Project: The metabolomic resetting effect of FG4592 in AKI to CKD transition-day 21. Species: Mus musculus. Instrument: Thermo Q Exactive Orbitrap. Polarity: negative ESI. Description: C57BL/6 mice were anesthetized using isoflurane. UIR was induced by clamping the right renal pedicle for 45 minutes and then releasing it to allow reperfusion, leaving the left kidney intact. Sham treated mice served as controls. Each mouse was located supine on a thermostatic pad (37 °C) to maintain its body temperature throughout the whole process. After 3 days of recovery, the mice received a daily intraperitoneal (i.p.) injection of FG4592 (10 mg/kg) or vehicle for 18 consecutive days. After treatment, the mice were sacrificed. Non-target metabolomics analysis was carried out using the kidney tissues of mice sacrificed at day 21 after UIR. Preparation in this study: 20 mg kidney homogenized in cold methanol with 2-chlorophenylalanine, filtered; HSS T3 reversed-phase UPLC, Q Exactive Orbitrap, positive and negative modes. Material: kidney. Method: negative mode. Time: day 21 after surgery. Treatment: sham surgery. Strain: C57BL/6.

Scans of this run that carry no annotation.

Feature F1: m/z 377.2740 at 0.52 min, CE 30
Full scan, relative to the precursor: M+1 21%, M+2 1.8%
strong (>30%): 84.991 95.015 100.091 169.955

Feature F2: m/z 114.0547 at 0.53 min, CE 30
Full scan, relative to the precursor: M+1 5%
strong (>30%): 114.055
medium (5-30%): 61.976 70.982 71.015

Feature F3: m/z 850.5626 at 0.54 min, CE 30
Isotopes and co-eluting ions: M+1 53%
strong (>30%): 255.234 283.244 327.234
medium (5-30%): 168.043 229.195 317.390 391.861 408.328 423.976 754.950

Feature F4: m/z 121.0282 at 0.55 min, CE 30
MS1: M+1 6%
strong (>30%): 121.028
medium (5-30%): 94.029
weak (<5%): 65.997 93.033

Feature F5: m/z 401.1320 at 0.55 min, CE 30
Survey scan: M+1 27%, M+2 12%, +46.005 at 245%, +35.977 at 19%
strong (>30%): 269.034
medium (5-30%): 74.633 75.998 82.158 89.252 97.660 110.182 117.676 118.267 179.561

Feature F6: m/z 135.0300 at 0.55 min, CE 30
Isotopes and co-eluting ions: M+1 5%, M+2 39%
strong (>30%): 92.024 135.030
medium (5-30%): 99.924 107.049
weak (<5%): 92.049 106.041 107.035

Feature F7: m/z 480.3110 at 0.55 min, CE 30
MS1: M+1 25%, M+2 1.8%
strong (>30%): 98.125 132.851 385.181 393.197

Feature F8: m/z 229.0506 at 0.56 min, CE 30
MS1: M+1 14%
strong (>30%): 99.924 116.927 185.060 185.925
medium (5-30%): 56.073 76.976 108.018 150.103 179.000 181.044

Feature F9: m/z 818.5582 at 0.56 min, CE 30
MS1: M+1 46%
strong (>30%): 59.989 70.955 118.851 121.094 296.176 455.724 556.964 779.562

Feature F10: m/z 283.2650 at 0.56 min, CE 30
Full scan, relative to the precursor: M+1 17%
strong (>30%): 283.265
medium (5-30%): 114.149 242.172 269.910

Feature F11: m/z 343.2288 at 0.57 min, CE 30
strong (>30%): 199.102 220.256 315.760

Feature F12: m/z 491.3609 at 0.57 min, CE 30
strong (>30%): 51.067 130.907 161.209 224.875 248.248 333.174

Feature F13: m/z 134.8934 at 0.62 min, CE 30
strong (>30%): 134.894
medium (5-30%): 92.024
weak (<5%): 92.049 99.925 107.035 107.049

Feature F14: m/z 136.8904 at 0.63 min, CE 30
strong (>30%): 93.033 136.891
medium (5-30%): 93.044
weak (<5%): 92.049 94.028 108.044

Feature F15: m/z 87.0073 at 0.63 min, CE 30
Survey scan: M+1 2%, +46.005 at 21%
strong (>30%): 87.007
medium (5-30%): 59.012
weak (<5%): 57.513 71.624 82.245

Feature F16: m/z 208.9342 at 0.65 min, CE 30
strong (>30%): 89.023 103.972 112.947 124.039 163.060 172.957 181.071 185.110

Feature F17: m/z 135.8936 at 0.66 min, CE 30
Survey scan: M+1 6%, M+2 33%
strong (>30%): 92.024 93.033 135.894
medium (5-30%): 92.049 99.924 108.044
weak (<5%): 65.013 94.028 107.049

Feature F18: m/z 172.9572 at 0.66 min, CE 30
strong (>30%): 154.946 172.957
medium (5-30%): 85.028 93.033 111.080 115.919 127.111 130.086 155.946
weak (<5%): 99.924

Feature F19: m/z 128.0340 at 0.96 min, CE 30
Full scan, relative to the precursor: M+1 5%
strong (>30%): 128.034
weak (<5%): 82.028 84.044 85.028 101.023

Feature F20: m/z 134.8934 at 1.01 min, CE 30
strong (>30%): 134.894
medium (5-30%): 92.024
weak (<5%): 99.925 107.035

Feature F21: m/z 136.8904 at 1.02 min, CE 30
strong (>30%): 93.033 136.891
medium (5-30%): 93.044
weak (<5%): 92.049 94.028 108.044

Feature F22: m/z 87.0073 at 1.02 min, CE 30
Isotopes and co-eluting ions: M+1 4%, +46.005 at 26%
strong (>30%): 87.007
medium (5-30%): 59.012
weak (<5%): 59.983 75.964 82.973

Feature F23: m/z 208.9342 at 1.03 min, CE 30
strong (>30%): 58.038 83.099 124.039 163.060 175.014

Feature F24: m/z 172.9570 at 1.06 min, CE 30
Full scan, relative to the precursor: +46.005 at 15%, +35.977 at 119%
strong (>30%): 154.946
medium (5-30%): 85.028 111.080 115.919 127.111 172.957
weak (<5%): 93.033 111.044 130.086 155.946

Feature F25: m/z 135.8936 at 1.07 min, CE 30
strong (>30%): 92.024 93.033 135.894
medium (5-30%): 92.049 93.027 99.924 108.044
weak (<5%): 65.013

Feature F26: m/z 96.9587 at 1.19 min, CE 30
strong (>30%): 96.959
weak (<5%): 78.958 79.956

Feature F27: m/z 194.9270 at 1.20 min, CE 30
strong (>30%): 96.959

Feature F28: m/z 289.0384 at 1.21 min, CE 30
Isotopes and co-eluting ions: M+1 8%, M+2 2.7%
strong (>30%): 96.968 132.029 173.026 289.038
medium (5-30%): 99.924 100.924 115.919 116.927 159.010 172.029

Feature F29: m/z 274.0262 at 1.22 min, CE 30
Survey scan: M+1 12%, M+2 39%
strong (>30%): 115.002 158.013 159.010 274.026
weak (<5%): 71.012 96.958 96.968 128.034

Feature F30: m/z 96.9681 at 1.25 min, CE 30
strong (>30%): 78.958
medium (5-30%): 96.968

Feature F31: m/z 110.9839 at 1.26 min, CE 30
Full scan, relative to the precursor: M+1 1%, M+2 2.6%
strong (>30%): 78.958
medium (5-30%): 110.984

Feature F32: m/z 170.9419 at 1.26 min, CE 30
strong (>30%): 78.958 88.969
medium (5-30%): 80.964 90.984 96.968 170.942
weak (<5%): 98.937 127.075

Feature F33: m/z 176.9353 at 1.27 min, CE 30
strong (>30%): 78.958 158.924 176.935

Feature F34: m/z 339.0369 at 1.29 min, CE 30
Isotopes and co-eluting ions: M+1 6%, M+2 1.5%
strong (>30%): 78.958 96.968 241.060
weak (<5%): 242.062

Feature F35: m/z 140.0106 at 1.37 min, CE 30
strong (>30%): 78.958
medium (5-30%): 122.975 140.011
weak (<5%): 94.980 96.044 98.023

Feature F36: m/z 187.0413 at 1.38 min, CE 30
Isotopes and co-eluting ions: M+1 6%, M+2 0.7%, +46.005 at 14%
strong (>30%): 187.041
medium (5-30%): 115.019
weak (<5%): 71.012 114.023

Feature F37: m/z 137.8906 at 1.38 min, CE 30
strong (>30%): 137.891
medium (5-30%): 93.033
weak (<5%): 94.028 99.924 123.032

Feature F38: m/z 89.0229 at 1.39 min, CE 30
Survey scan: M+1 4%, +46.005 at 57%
strong (>30%): 89.023
weak (<5%): 71.012 87.007

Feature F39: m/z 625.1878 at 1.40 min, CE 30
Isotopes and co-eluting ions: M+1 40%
strong (>30%): 625.188
medium (5-30%): 78.957 140.011 564.135
weak (<5%): 100.038 119.034 148.124 223.001 281.174 284.056

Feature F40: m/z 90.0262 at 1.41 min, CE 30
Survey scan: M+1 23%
strong (>30%): 90.026
medium (5-30%): 71.012 87.007

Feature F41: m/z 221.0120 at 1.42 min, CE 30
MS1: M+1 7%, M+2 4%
strong (>30%): 148.990 221.012
medium (5-30%): 120.011 134.027
weak (<5%): 76.968 124.006 149.991 167.001

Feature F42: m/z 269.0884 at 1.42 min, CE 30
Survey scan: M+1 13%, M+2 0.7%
strong (>30%): 89.023

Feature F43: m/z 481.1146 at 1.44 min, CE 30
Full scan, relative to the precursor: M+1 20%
strong (>30%): 124.006

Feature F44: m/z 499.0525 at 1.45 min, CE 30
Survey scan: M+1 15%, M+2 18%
strong (>30%): 124.006
medium (5-30%): 249.022

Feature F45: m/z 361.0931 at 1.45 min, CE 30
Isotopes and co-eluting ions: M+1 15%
strong (>30%): 124.006
weak (<5%): 79.956 104.034 214.048

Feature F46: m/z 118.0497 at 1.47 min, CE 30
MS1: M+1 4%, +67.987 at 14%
strong (>30%): 72.008 74.023 118.050

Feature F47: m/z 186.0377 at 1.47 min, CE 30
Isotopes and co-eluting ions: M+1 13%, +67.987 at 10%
strong (>30%): 118.050
medium (5-30%): 72.008 74.023
weak (<5%): 119.053

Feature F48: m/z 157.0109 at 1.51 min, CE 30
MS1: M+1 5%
strong (>30%): 89.023
weak (<5%): 88.039 90.026

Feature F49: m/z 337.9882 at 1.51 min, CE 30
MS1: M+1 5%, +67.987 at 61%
strong (>30%): 112.984 118.050 186.038
medium (5-30%): 102.955 116.046 128.034 128.958 186.939
weak (<5%): 103.038 202.015

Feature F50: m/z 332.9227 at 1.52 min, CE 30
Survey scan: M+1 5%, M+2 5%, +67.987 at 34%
strong (>30%): 112.984

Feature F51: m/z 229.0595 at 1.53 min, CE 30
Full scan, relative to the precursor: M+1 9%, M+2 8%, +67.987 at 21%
strong (>30%): 145.097
medium (5-30%): 145.061 161.092
weak (<5%): 146.101

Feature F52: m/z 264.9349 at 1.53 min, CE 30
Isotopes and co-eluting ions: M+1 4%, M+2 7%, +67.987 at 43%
strong (>30%): 112.984
weak (<5%): 102.055

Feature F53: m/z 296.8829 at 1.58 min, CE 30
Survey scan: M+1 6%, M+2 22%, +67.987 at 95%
strong (>30%): 128.958 145.097
medium (5-30%): 128.034 130.061 139.984 154.061
weak (<5%): 88.039 146.100 161.092 213.085

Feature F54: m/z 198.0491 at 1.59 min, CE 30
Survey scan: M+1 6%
strong (>30%): 88.039 130.061
weak (<5%): 112.050 112.984 114.055 131.081 151.060 156.027

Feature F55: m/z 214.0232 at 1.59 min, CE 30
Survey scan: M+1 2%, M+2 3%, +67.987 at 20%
strong (>30%): 88.039 130.061
medium (5-30%): 145.097
weak (<5%): 131.081

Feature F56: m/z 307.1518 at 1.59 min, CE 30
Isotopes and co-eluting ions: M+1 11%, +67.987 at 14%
strong (>30%): 145.097 154.061
medium (5-30%): 101.023 175.041 187.108 217.119 247.063
weak (<5%): 155.065 157.030 187.042

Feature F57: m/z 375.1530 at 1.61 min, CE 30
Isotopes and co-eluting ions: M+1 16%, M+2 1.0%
strong (>30%): 154.061
weak (<5%): 155.065

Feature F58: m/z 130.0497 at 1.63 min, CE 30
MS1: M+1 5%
strong (>30%): 88.039
medium (5-30%): 130.050

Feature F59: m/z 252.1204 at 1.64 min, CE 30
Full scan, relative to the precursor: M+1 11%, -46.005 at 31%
strong (>30%): 91.002 96.968
medium (5-30%): 57.934 88.002 89.023 101.022 154.061 211.009

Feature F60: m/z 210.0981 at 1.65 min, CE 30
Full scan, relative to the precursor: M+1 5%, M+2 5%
strong (>30%): 124.039 131.081 167.059 173.103
medium (5-30%): 70.959 73.043 87.021 115.929 151.979
